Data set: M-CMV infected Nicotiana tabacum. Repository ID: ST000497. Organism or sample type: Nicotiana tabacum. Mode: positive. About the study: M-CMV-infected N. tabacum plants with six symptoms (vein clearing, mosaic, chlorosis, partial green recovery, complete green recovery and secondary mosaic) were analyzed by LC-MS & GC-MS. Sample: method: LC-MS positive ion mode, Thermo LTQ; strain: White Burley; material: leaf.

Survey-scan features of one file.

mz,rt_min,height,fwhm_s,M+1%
184.6,0.57,3.2e5,5,-
119.0,0.57,2.5e5,5,-
147.1,0.57,2.0e5,5,-
134.9,0.57,1.9e5,5,-
248.8,0.57,1.8e5,4,-
236.8,0.57,1.4e5,6,15
180.1,0.57,1.2e5,5,-
167.9,0.57,1.0e5,6,-
142.8,0.57,7.9e4,5,-
346.6,0.57,7.8e4,4,-
177.0,0.57,6.5e4,5,-
348.6,0.57,6.4e4,5,-
186.8,0.60,6.4e4,3,22
320.9,0.62,1.7e5,2,16
337.0,0.62,1.2e5,2,-
404.8,0.62,1.0e5,2,21
420.9,0.62,9.4e4,2,-
488.8,0.62,8.5e4,2,-
504.8,0.62,6.7e4,2,-
112.0,0.62,8.9e4,5,-
290.9,0.63,7.0e5,2,-
206.9,0.63,6.3e5,2,-
168.8,0.63,5.0e5,2,-
542.7,0.63,3.8e5,2,10
374.7,0.63,3.6e5,2,-
458.8,0.63,2.3e5,2,-
544.8,0.63,2.0e5,2,-
626.6,0.63,1.5e5,2,22
202.0,0.63,8.7e4,2,-
710.5,0.63,8.7e4,2,39
460.8,0.64,1.4e5,2,10
628.7,0.64,1.2e5,2,-
164.2,0.64,1.0e5,3,-
712.6,0.64,8.0e4,3,-
208.9,0.64,3.6e5,2,7
213.2,0.64,1.3e5,1,-
296.9,0.64,9.9e4,2,-
112.9,0.64,9.2e4,2,-
534.8,0.64,8.6e4,2,-
450.8,0.64,7.7e4,2,-
532.8,0.64,7.4e4,2,-
175.1,0.65,2.0e6,1,9
171.0,0.65,1.4e6,1,7
185.1,0.65,1.3e6,1,-
156.1,0.65,1.4e5,1,-
187.1,0.65,9.8e4,1,-
223.1,0.65,9.0e4,1,-
393.1,0.65,8.6e4,4,-
194.1,0.65,8.1e4,1,-
133.0,0.65,3.9e6,1,16
225.1,0.65,6.2e5,1,10
278.9,0.65,3.9e5,1,-
184.1,0.65,2.3e5,2,-
265.0,0.65,1.8e5,1,14
147.0,0.66,2.3e7,1,7
104.0,0.66,3.7e6,3,5
292.9,0.66,2.3e6,1,12
90.0,0.66,3.6e5,1,-
130.1,0.66,1.6e5,1,-
292.0,0.66,1.5e5,2,-
120.0,0.68,8.2e5,2,6
189.1,0.68,8.6e4,2,-
170.0,0.69,3.7e5,2,-
202.0,0.69,1.4e5,2,-
339.3,0.69,1.1e5,2,13
188.0,0.69,8.9e4,2,-
290.9,0.69,8.4e4,1,-
357.1,0.69,6.8e4,2,14
307.1,0.69,6.6e4,3,18
265.1,0.69,1.8e5,1,19
205.1,0.70,6.0e5,4,11
169.1,0.70,1.8e5,3,-
204.3,0.70,1.2e5,3,-
176.1,0.70,1.2e5,2,-
145.0,0.70,7.3e4,3,-
198.0,0.71,4.4e5,3,10
309.2,0.71,3.5e5,2,18
177.1,0.71,1.2e5,2,9
159.1,0.71,6.9e4,2,-
118.0,0.72,4.3e5,2,10
242.1,0.72,2.8e5,2,16
137.0,0.72,1.3e5,3,-
138.0,0.73,1.8e5,2,13
357.4,0.73,8.0e4,2,16
154.1,0.73,7.1e4,2,-
191.1,0.73,4.5e5,2,10
93.0,0.73,2.7e5,3,5
203.1,0.73,1.1e5,2,-
160.1,0.73,8.8e4,2,-
374.2,0.74,1.6e5,2,16
115.9,0.75,7.1e5,2,11
231.0,0.75,1.0e5,2,12
150.2,0.75,7.2e4,2,-
434.1,0.75,3.4e5,2,18
86.0,0.75,2.5e5,2,7
276.2,0.76,1.0e5,2,-
98.1,0.77,2.4e5,2,15
272.1,0.77,2.1e5,2,10
226.1,0.77,1.8e5,3,13
193.1,0.77,1.4e5,3,13
286.1,0.78,6.5e5,2,14
118.0,0.78,1.4e5,2,-
131.1,0.79,3.6e5,2,10
274.2,0.80,1.4e5,2,13
210.1,0.81,8.8e5,2,8
174.2,0.81,6.5e4,2,-
175.2,0.81,6.5e5,2,11
242.1,0.81,9.5e4,6,-
255.1,0.83,4.3e5,2,13
360.1,0.83,2.2e5,2,16
277.3,0.83,1.1e5,5,27
335.2,0.83,6.8e4,2,14
144.1,0.83,1.1e5,2,-
168.1,0.83,8.7e4,3,-
150.1,0.84,1.1e5,2,-
84.0,0.85,5.6e5,2,9
102.0,0.86,7.8e5,2,8
272.2,0.86,7.0e4,2,27
330.1,0.87,1.4e5,2,14
172.1,0.87,7.6e4,3,19
161.1,0.88,7.9e4,2,-
135.1,0.89,1.6e5,3,-
322.0,0.89,1.2e5,3,23
136.0,0.90,3.9e6,2,7
330.2,0.92,1.1e5,2,-
152.1,0.93,8.5e5,2,8
163.1,0.93,1.8e5,4,15
146.1,0.94,4.0e5,2,-
244.1,0.95,4.2e5,2,11
487.1,0.95,1.4e5,2,26
118.0,0.95,3.6e6,2,6
235.0,0.95,8.7e4,2,14
515.4,0.96,2.1e5,2,34
130.1,0.97,2.1e5,2,-
256.1,0.99,6.6e5,2,13
130.1,1.02,8.9e4,2,-
132.1,1.03,3.2e5,2,-
168.0,1.04,2.3e5,2,-
149.0,1.07,1.6e6,2,11
170.0,1.07,3.3e6,2,10
515.4,1.08,2.5e5,2,24
338.9,1.08,1.3e5,2,19
240.2,1.09,3.8e5,2,17
153.1,1.12,1.7e7,2,6
305.0,1.12,2.9e5,2,22
304.2,1.12,1.3e5,3,-
414.9,1.12,7.0e4,2,21
150.1,1.12,4.9e5,2,12
124.0,1.13,8.8e4,2,-
240.2,1.14,3.0e5,1,18
179.1,1.14,2.9e5,1,-
180.1,1.14,6.8e4,2,-
102.1,1.15,1.9e5,2,-
341.3,1.15,1.5e5,1,24
515.4,1.16,8.1e4,2,35
163.1,1.16,6.1e7,2,11
324.8,1.16,9.7e5,2,12
361.1,1.16,7.5e4,2,18
423.2,1.16,6.4e4,2,-
323.8,1.17,1.2e5,2,-
324.1,1.18,9.0e4,2,-
93.0,1.21,3.3e5,4,5
159.1,1.21,1.9e5,10,-
515.4,1.21,7.7e4,2,34
515.4,1.26,1.7e6,2,29
258.3,1.26,1.5e5,2,-
210.0,1.27,1.5e5,4,11
202.2,1.28,5.5e5,2,12
222.1,1.28,2.6e5,6,13
324.1,1.29,6.5e4,3,-
357.2,1.30,3.9e5,1,24
179.1,1.31,6.6e5,2,15
161.1,1.31,5.7e6,1,13
332.3,1.31,3.0e5,1,14
515.4,1.32,4.7e5,1,32
124.1,1.32,2.5e5,2,8
256.2,1.32,6.8e4,2,18
130.0,1.33,8.3e5,2,7
259.0,1.33,3.8e5,2,14
147.0,1.33,2.4e5,2,-
314.9,1.35,7.1e4,2,23
138.0,1.35,2.8e6,2,9
323.0,1.35,9.7e4,2,24
186.0,1.36,4.8e6,1,11
371.0,1.36,4.9e5,1,16
182.0,1.37,2.5e6,2,10
367.1,1.37,3.4e5,2,22
363.0,1.37,1.4e5,2,28
181.2,1.37,9.3e4,7,-
245.1,1.39,1.2e6,2,9
488.9,1.39,6.1e5,2,-
267.2,1.39,7.0e4,2,15
256.1,1.41,1.6e5,2,12
330.2,1.41,1.0e5,2,13
136.0,1.42,8.3e4,2,-
322.3,1.43,1.3e5,2,18
205.0,1.45,2.1e5,2,12
188.1,1.45,8.8e4,2,-
319.1,1.46,7.3e4,2,17
132.1,1.47,5.1e6,2,6
262.9,1.47,1.5e5,2,16
288.3,1.48,6.7e4,2,-
96.8,1.49,2.7e5,10,-
135.0,1.51,2.1e7,2,6
269.0,1.51,6.5e5,2,11
132.0,1.53,9.2e6,2,7
266.0,1.53,4.2e5,2,15
263.0,1.53,1.7e5,2,15
346.2,1.54,8.7e4,2,-
168.1,1.56,1.8e5,2,-
284.1,1.56,1.3e5,2,-
126.0,1.57,7.9e4,2,-
102.0,1.58,1.2e5,8,-
88.1,1.62,1.5e5,2,-
237.8,1.62,1.5e5,2,-
474.5,1.62,6.8e4,2,26
171.2,1.62,6.5e4,2,-
169.1,1.64,1.8e5,2,13
84.0,1.65,8.3e4,8,-
88.0,1.68,1.9e7,2,5
160.9,1.68,1.1e5,3,-
211.0,1.68,9.6e4,2,19
322.2,1.68,1.1e5,2,28
741.3,1.71,1.3e5,2,-
494.4,1.71,1.1e5,2,-
96.0,1.73,1.0e5,6,-
789.6,1.74,1.4e5,2,38
282.1,1.75,6.4e4,2,14
270.1,1.77,1.2e5,2,14
220.1,1.82,8.5e5,2,10
439.1,1.82,1.4e5,2,21
627.6,1.85,1.7e5,2,36
185.1,1.85,7.1e4,2,-
282.1,1.87,6.5e4,2,21
243.2,1.88,1.2e5,2,-
174.2,1.89,5.2e6,2,9
173.2,1.89,2.6e6,2,-
172.2,1.89,1.5e6,2,-
347.1,1.89,1.8e5,2,18
346.1,1.89,1.7e5,2,-
345.1,1.89,1.3e5,2,-
344.2,1.89,8.4e4,1,-
171.2,1.89,5.6e5,2,-
96.2,1.91,1.8e5,3,-
166.0,1.92,1.4e7,2,10
331.0,1.92,9.0e5,2,20
188.1,1.92,1.3e5,2,-
714.2,1.92,7.1e4,2,-
330.4,1.92,1.0e5,2,-
122.0,1.95,1.7e7,2,9
105.1,1.95,1.1e5,2,-
400.0,1.95,8.3e4,4,35
260.1,1.96,1.8e5,2,15
243.1,1.96,1.4e5,3,25
194.9,1.96,1.3e5,2,-
203.2,2.01,7.0e4,2,-
348.1,2.02,1.3e5,2,18
184.2,2.02,8.9e4,2,-
96.0,2.03,1.4e5,6,-
212.1,2.04,6.7e4,2,-
316.4,2.05,1.9e5,2,21
391.3,2.06,1.6e5,3,27
265.2,2.09,5.1e5,2,17
95.6,2.09,7.1e4,6,-
220.2,2.09,4.3e5,2,10
250.1,2.12,3.0e5,2,20
448.4,2.14,1.8e5,2,29
387.5,2.14,8.3e4,2,-
475.3,2.15,1.7e5,2,22
280.1,2.16,9.8e4,3,17
319.2,2.19,1.6e5,2,24
300.2,2.20,1.0e5,3,-
599.6,2.20,6.9e4,2,30
300.5,2.21,7.1e4,3,-
161.0,2.22,6.8e5,2,12
232.2,2.24,7.6e4,2,-
210.1,2.24,7.3e6,2,12
419.2,2.24,1.1e6,2,36
488.0,2.24,7.2e4,2,22
209.3,2.25,1.1e6,2,-
418.3,2.25,3.2e5,2,-
515.1,2.25,8.1e4,2,39
96.3,2.26,2.6e5,4,-
414.1,2.26,1.6e5,2,29
205.1,2.27,3.7e6,2,12
409.0,2.27,5.0e5,2,22
227.2,2.27,7.4e4,2,16
316.3,2.28,2.9e5,2,24
265.2,2.29,1.2e5,2,19
298.2,2.29,9.9e4,4,19
298.1,2.30,9.9e4,3,19
102.0,2.31,1.6e5,41,10
351.3,2.31,1.0e5,2,20
295.2,2.31,8.6e4,2,-
256.2,2.31,6.4e4,2,-
130.1,2.32,9.8e5,2,10
300.5,2.33,1.7e5,2,24
231.2,2.36,1.3e5,2,18
318.1,2.38,8.4e4,2,18
262.3,2.48,6.5e4,2,22
114.0,2.53,6.0e5,2,8
227.1,2.53,1.2e5,2,16
300.2,2.53,7.6e4,2,-
318.1,2.56,9.8e4,2,20
211.2,2.60,6.7e4,2,-
197.1,2.62,6.5e5,2,-
198.1,2.62,2.2e5,2,21
195.9,2.62,1.1e5,22,-
404.0,2.62,2.3e5,2,19
409.3,2.62,8.9e4,2,20
169.0,2.65,3.4e6,2,22
191.1,2.65,3.4e5,2,23
359.1,2.65,2.1e5,2,-
187.1,2.65,1.7e5,4,15
360.1,2.65,8.5e4,2,29
168.1,2.65,4.2e5,2,-
375.0,2.65,8.5e4,2,-
254.1,2.65,7.9e4,2,14
329.4,2.65,7.1e4,2,21
324.2,2.65,6.8e4,2,15
185.1,2.67,9.8e6,2,9
369.0,2.67,2.1e6,2,20
207.1,2.67,8.4e5,2,10
391.1,2.67,8.2e5,2,19
201.9,2.67,6.3e5,2,10
368.0,2.67,4.5e5,2,-
390.3,2.67,2.0e5,2,-
623.1,2.67,1.2e5,2,27
606.1,2.67,1.1e5,2,38
622.5,2.67,8.5e4,2,-
184.2,2.68,5.3e5,1,-
367.3,2.68,6.6e4,2,-
195.9,2.71,8.2e4,5,-
96.0,2.72,1.8e5,6,-
344.3,2.73,6.4e4,2,-
200.1,2.77,2.6e7,2,10
202.1,2.77,8.2e6,2,11
398.8,2.77,5.4e5,2,28
401.0,2.77,2.8e5,4,-
331.2,2.77,1.0e5,2,-
272.9,2.77,9.8e4,2,21
477.9,2.77,9.4e4,3,-
851.9,2.77,7.9e4,2,49
224.1,2.77,7.2e4,2,-
231.4,2.77,7.0e4,2,-
402.9,2.77,6.7e4,2,-
222.0,2.78,1.6e5,2,16
430.4,2.81,6.5e4,2,40
411.4,2.83,6.9e4,2,19
169.1,2.84,1.2e5,4,18
370.1,2.84,8.0e4,2,31
252.1,2.85,6.4e4,2,16
219.1,2.86,1.7e5,2,17
288.1,2.88,5.4e5,2,15
293.1,2.88,1.3e5,2,17
388.3,2.89,9.2e4,2,22
700.2,2.91,1.4e5,2,34
312.2,2.91,1.2e5,2,-
705.5,2.91,7.0e4,2,40
217.2,2.92,2.5e5,2,16
445.3,2.95,9.6e4,2,24
423.2,2.95,6.9e4,2,25
377.3,2.97,1.7e5,2,22
244.0,2.98,5.9e6,2,15
488.8,2.98,1.7e5,3,28
266.1,2.98,8.5e4,2,17
268.1,2.98,8.2e4,2,19
246.0,2.99,5.5e6,2,10
490.8,2.99,1.0e5,2,20
486.8,2.99,1.0e5,2,-
387.1,3.02,9.6e4,2,22
409.4,3.02,7.1e4,2,34
197.1,3.03,3.5e5,2,-
198.1,3.03,1.4e5,3,-
196.0,3.04,4.0e5,2,-
432.3,3.04,7.8e4,2,24
218.2,3.04,7.2e4,2,-
195.3,3.04,8.0e4,2,-
406.2,3.05,2.0e5,2,24
411.4,3.05,1.3e5,2,23
96.2,3.10,3.8e5,2,-
201.1,3.11,8.2e4,2,-
423.3,3.13,6.9e4,2,22
238.3,3.15,4.3e5,2,17
537.2,3.16,1.5e5,2,29
432.2,3.17,8.8e4,2,29
193.0,3.19,2.0e5,2,16
234.1,3.22,8.2e6,2,10
217.2,3.22,1.4e6,2,11
455.1,3.22,4.6e5,2,24
704.2,3.22,1.7e5,2,37
239.1,3.23,3.8e5,3,12
96.0,3.25,2.7e5,6,-
188.1,3.25,2.1e5,2,14
210.1,3.25,7.9e4,2,16
266.1,3.26,2.7e5,2,11
236.1,3.30,2.1e5,2,13
321.1,3.34,1.4e5,2,24
302.2,3.34,1.0e5,2,-
704.2,3.35,1.6e5,2,37
